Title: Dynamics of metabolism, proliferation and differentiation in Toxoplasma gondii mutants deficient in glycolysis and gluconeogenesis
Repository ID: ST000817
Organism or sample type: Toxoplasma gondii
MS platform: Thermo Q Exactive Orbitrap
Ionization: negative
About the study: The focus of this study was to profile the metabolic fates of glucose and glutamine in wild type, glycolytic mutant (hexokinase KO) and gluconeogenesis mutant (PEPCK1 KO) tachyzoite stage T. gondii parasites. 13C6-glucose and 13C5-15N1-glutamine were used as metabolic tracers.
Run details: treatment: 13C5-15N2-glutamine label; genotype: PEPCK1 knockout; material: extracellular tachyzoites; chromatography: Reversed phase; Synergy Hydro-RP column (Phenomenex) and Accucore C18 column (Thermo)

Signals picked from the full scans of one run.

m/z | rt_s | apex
386.940 | 57 | 2.4e5
267.848 | 57 | 2.0e5
246.960 | 57 | 1.9e5
227.905 | 57 | 1.8e5
120.954 | 57 | 1.7e5
502.856 | 57 | 1.5e5
454.927 | 57 | 1.3e5
159.859 | 57 | 1.3e5
278.915 | 57 | 1.2e5
392.888 | 57 | 1.0e5
516.898 | 57 | 1.0e5
460.880 | 57 | 1.0e5
532.875 | 57 | 1.0e5
161.875 | 57 | 9.0e4
187.873 | 57 | 8.8e4
330.917 | 57 | 8.3e4
266.925 | 57 | 8.1e4
289.949 | 57 | 8.0e4
306.907 | 57 | 8.0e4
244.964 | 57 | 7.6e4
570.846 | 57 | 7.5e4
616.840 | 57 | 7.4e4
276.954 | 57 | 7.4e4
574.863 | 57 | 7.4e4
590.840 | 57 | 7.2e4
210.949 | 57 | 7.0e4
476.855 | 57 | 6.8e4
305.927 | 57 | 6.6e4
554.869 | 57 | 2.0e5
159.878 | 57 | 1.7e5
136.871 | 57 | 1.4e5
134.874 | 57 | 1.3e5
330.926 | 57 | 1.3e5
287.085 | 57 | 1.2e5
237.934 | 57 | 1.2e5
444.906 | 57 | 1.0e5
114.987 | 57 | 9.7e4
141.867 | 57 | 8.2e4
219.862 | 57 | 7.9e4
180.861 | 57 | 7.7e4
